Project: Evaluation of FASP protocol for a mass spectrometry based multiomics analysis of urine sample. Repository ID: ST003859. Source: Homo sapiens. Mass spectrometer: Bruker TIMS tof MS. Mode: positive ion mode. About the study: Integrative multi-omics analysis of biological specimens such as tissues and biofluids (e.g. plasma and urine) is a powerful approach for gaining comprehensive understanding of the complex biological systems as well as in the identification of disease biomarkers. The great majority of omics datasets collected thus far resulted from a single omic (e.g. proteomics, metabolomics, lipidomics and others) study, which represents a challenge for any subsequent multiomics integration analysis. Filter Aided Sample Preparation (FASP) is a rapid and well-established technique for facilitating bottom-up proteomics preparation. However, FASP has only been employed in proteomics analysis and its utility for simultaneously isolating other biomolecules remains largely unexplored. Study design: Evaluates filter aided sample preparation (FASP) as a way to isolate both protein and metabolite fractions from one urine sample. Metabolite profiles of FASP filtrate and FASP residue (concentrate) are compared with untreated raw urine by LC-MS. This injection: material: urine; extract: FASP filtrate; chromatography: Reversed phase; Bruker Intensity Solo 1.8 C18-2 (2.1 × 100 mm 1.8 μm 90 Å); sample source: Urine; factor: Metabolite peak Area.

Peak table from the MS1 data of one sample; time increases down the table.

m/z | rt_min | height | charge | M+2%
144.990 | 0.73 | 5.1e3 | - | -
185.063 | 0.73 | 3.0e3 | - | -
65.982 | 0.73 | 2.9e3 | - | -
250.936 | 0.73 | 2.3e3 | - | -
234.178 | 0.73 | 2.2e3 | - | -
301.058 | 0.73 | 2.2e3 | - | -
99.028 | 0.73 | 2.1e3 | - | -
131.035 | 0.73 | 1.9e3 | - | -
40.987 | 0.73 | 1.9e3 | - | -
218.981 | 0.73 | 1.9e3 | - | -
216.948 | 0.74 | 8.3e3 | 1 | 18
259.012 | 0.74 | 7.9e3 | 1 | -
261.027 | 0.74 | 7.8e3 | - | -
40.969 | 0.74 | 7.7e3 | - | -
244.018 | 0.74 | 7.4e3 | - | -
245.015 | 0.74 | 7.0e3 | 1 | 15
244.980 | 0.74 | 6.7e3 | - | -
69.982 | 0.74 | 5.9e3 | - | -
70.979 | 0.74 | 5.2e3 | - | -
274.989 | 0.74 | 5.1e3 | - | -
184.958 | 0.74 | 4.7e3 | 1 | -
183.961 | 0.74 | 4.2e3 | - | -
276.980 | 0.74 | 4.0e3 | 1 | 21
262.028 | 0.74 | 3.4e3 | - | -
234.958 | 0.74 | 3.4e3 | - | -
263.025 | 0.74 | 3.3e3 | 1 | -
290.983 | 0.74 | 3.1e3 | 1 | -
364.915 | 0.74 | 2.9e3 | - | -
319.001 | 0.74 | 2.8e3 | - | -
84.035 | 0.74 | 2.8e3 | - | -
358.957 | 0.74 | 2.7e3 | 1 | 34
81.018 | 0.74 | 2.5e3 | - | -
372.949 | 0.74 | 2.5e3 | 1 | -
81.959 | 0.74 | 2.4e3 | - | -
230.887 | 0.74 | 2.3e3 | - | -
374.936 | 0.74 | 2.2e3 | - | -
88.951 | 0.74 | 2.0e3 | - | -
348.937 | 0.74 | 2.0e3 | - | -
540.873 | 0.74 | 2.0e3 | - | -
290.967 | 0.74 | 1.7e3 | - | -
460.883 | 0.74 | 1.7e3 | 1 | 58
299.042 | 0.74 | 1.7e3 | - | -
572.828 | 0.75 | 7.6e3 | 1 | 30
556.851 | 0.75 | 6.2e3 | 1 | 50
426.895 | 0.75 | 5.8e3 | - | -
242.002 | 0.75 | 5.5e3 | - | -
277.004 | 0.75 | 4.7e3 | 1 | 24
260.957 | 0.75 | 4.4e3 | - | -
588.805 | 0.75 | 3.8e3 | 1 | 27
39.962 | 0.75 | 3.5e3 | - | -
170.925 | 0.75 | 3.2e3 | - | -
346.904 | 0.75 | 3.2e3 | 1 | 24
427.896 | 0.75 | 3.1e3 | - | -
303.073 | 0.75 | 2.9e3 | 1 | 35
428.894 | 0.75 | 2.8e3 | 1 | 39
301.033 | 0.75 | 2.4e3 | 1 | -
362.881 | 0.75 | 2.1e3 | - | -
686.808 | 0.75 | 2.1e3 | 1 | 48
200.970 | 0.75 | 1.9e3 | - | -
702.785 | 0.75 | 1.7e3 | 1 | 57
274.946 | 0.76 | 9.0e3 | - | -
232.925 | 0.76 | 8.0e3 | - | -
474.827 | 0.76 | 5.4e3 | - | -
140.915 | 0.76 | 3.5e3 | - | -
274.970 | 0.76 | 2.6e3 | - | -
218.908 | 0.76 | 2.6e3 | - | -
398.901 | 0.76 | 2.5e3 | 1 | 46
202.930 | 0.76 | 2.3e3 | - | -
296.939 | 0.76 | 2.1e3 | - | -
388.925 | 0.76 | 2.1e3 | - | -
83.021 | 0.77 | 5.8e3 | - | -
310.978 | 0.77 | 2.0e3 | - | -
396.879 | 0.78 | 3.6e3 | 1 | -
412.856 | 0.78 | 2.3e3 | - | -
380.900 | 0.78 | 1.9e3 | - | -
266.924 | 0.79 | 6.1e3 | 1 | 24
532.852 | 0.79 | 3.9e3 | 1 | 26
616.813 | 0.79 | 3.5e3 | 1 | -
516.875 | 0.79 | 2.3e3 | - | -
662.807 | 0.79 | 2.2e3 | - | -
420.893 | 0.79 | 2.0e3 | - | -
594.820 | 0.79 | 2.0e3 | - | -
730.792 | 0.79 | 1.9e3 | - | -
714.815 | 0.79 | 1.9e3 | 1 | 42
526.834 | 0.79 | 1.8e3 | - | -
402.896 | 0.80 | 9.1e3 | 1 | 19
282.901 | 0.80 | 7.0e3 | - | -
434.846 | 0.80 | 6.3e3 | 1 | 23
204.954 | 0.80 | 3.2e3 | - | -
548.827 | 0.80 | 3.1e3 | - | -
668.824 | 0.80 | 2.8e3 | 1 | -
284.934 | 0.80 | 2.8e3 | - | -
250.946 | 0.80 | 2.3e3 | - | -
454.906 | 0.80 | 1.9e3 | - | -
804.796 | 0.80 | 1.8e3 | - | -
486.858 | 0.81 | 9.6e3 | 1 | 21
502.833 | 0.81 | 9.1e3 | 1 | 23
470.882 | 0.81 | 6.6e3 | 1 | 26
318.933 | 0.81 | 4.7e3 | - | -
518.808 | 0.81 | 4.4e3 | - | -
570.820 | 0.81 | 4.0e3 | 1 | -
464.865 | 0.81 | 3.8e3 | 1 | -
600.839 | 0.81 | 3.6e3 | 1 | -
684.799 | 0.81 | 3.5e3 | 1 | -
366.860 | 0.81 | 3.0e3 | - | -
736.810 | 0.81 | 2.5e3 | 1 | 44
480.842 | 0.81 | 2.3e3 | - | -
386.920 | 0.81 | 2.3e3 | 1 | -
700.774 | 0.81 | 2.0e3 | - | -
632.788 | 0.81 | 1.9e3 | - | -
586.794 | 0.81 | 1.9e3 | - | -
456.838 | 0.82 | 9.7e3 | 1 | -
220.931 | 0.82 | 9.3e3 | - | -
372.876 | 0.82 | 7.0e3 | 1 | 26
554.844 | 0.82 | 6.4e3 | 1 | -
408.914 | 0.82 | 5.4e3 | 1 | -
622.831 | 0.82 | 4.4e3 | 1 | 29
690.817 | 0.82 | 3.9e3 | 1 | 28
472.812 | 0.82 | 3.7e3 | - | -
538.869 | 0.82 | 3.5e3 | 1 | -
560.862 | 0.82 | 3.5e3 | - | -
638.805 | 0.82 | 3.3e3 | 1 | -
706.791 | 0.82 | 3.2e3 | 1 | -
340.927 | 0.82 | 3.1e3 | - | -
774.777 | 0.82 | 2.8e3 | 1 | -
606.856 | 0.82 | 2.8e3 | - | -
674.842 | 0.82 | 2.6e3 | 1 | 29
780.795 | 0.82 | 2.6e3 | - | -
758.803 | 0.82 | 2.4e3 | 1 | 51
820.771 | 0.82 | 2.4e3 | 1 | -
752.785 | 0.82 | 2.3e3 | - | -
696.835 | 0.82 | 2.3e3 | - | -
842.764 | 0.82 | 2.1e3 | - | -
742.829 | 0.82 | 2.0e3 | 1 | -
826.789 | 0.82 | 2.0e3 | - | -
654.780 | 0.82 | 1.9e3 | - | -
722.766 | 0.82 | 1.7e3 | - | -
236.902 | 0.83 | 8.7e3 | 1 | 29
336.839 | 0.83 | 8.0e3 | - | -
394.869 | 0.83 | 7.9e3 | - | -
508.850 | 0.83 | 6.8e3 | - | -
356.902 | 0.83 | 6.3e3 | 1 | 21
524.825 | 0.83 | 4.6e3 | - | -
644.824 | 0.83 | 4.4e3 | 1 | 41
492.876 | 0.83 | 4.3e3 | - | -
576.837 | 0.83 | 4.1e3 | - | -
712.809 | 0.83 | 3.2e3 | 1 | -
592.811 | 0.83 | 3.2e3 | - | -
660.797 | 0.83 | 2.9e3 | - | -
628.848 | 0.83 | 2.7e3 | - | -
728.784 | 0.83 | 2.5e3 | - | -
252.879 | 0.83 | 2.2e3 | - | -
598.829 | 0.83 | 1.9e3 | - | -
308.885 | 0.83 | 1.9e3 | - | -
476.900 | 0.83 | 1.9e3 | - | -
540.799 | 0.83 | 1.9e3 | - | -
796.770 | 0.83 | 1.8e3 | - | -
378.895 | 0.84 | 8.7e3 | - | -
446.882 | 0.84 | 5.9e3 | - | -
462.856 | 0.84 | 5.2e3 | - | -
362.921 | 0.84 | 5.1e3 | - | -
388.851 | 0.84 | 3.7e3 | - | -
158.962 | 0.84 | 3.3e3 | - | -
326.882 | 0.84 | 3.3e3 | - | -
478.829 | 0.84 | 2.9e3 | - | -
430.908 | 0.84 | 2.3e3 | - | -
530.842 | 0.84 | 2.2e3 | - | -
338.837 | 0.84 | 1.9e3 | - | -
514.868 | 0.84 | 1.8e3 | - | -
582.855 | 0.84 | 1.7e3 | - | -
174.936 | 0.85 | 5.0e3 | - | -
410.843 | 0.85 | 3.2e3 | - | -
498.831 | 0.85 | 2.8e3 | - | -
492.813 | 0.85 | 2.5e3 | - | -
718.765 | 0.85 | 2.4e3 | - | -
530.780 | 0.85 | 2.3e3 | - | -
310.909 | 0.85 | 2.1e3 | - | -
712.747 | 0.85 | 2.0e3 | - | -
566.817 | 0.85 | 2.0e3 | - | -
290.844 | 0.85 | 1.9e3 | - | -
634.804 | 0.85 | 1.9e3 | - | -
342.857 | 0.85 | 1.8e3 | - | -
190.909 | 0.86 | 9.0e3 | - | -
316.865 | 0.86 | 7.3e3 | - | -
378.834 | 0.86 | 5.2e3 | - | -
362.859 | 0.86 | 4.8e3 | - | -
106.949 | 0.86 | 4.8e3 | - | -
124.921 | 0.86 | 4.7e3 | - | -
294.873 | 0.86 | 3.8e3 | - | -
446.819 | 0.86 | 3.8e3 | - | -
203.220 | 0.86 | 3.5e3 | - | -
394.808 | 0.86 | 3.4e3 | - | -
430.844 | 0.86 | 3.4e3 | - | -
514.806 | 0.86 | 3.0e3 | - | -
468.811 | 0.86 | 2.8e3 | - | -
452.837 | 0.86 | 2.7e3 | - | -
206.883 | 0.86 | 2.7e3 | - | -
536.797 | 0.86 | 2.7e3 | - | -
348.813 | 0.86 | 2.6e3 | - | -
582.792 | 0.86 | 2.5e3 | - | -
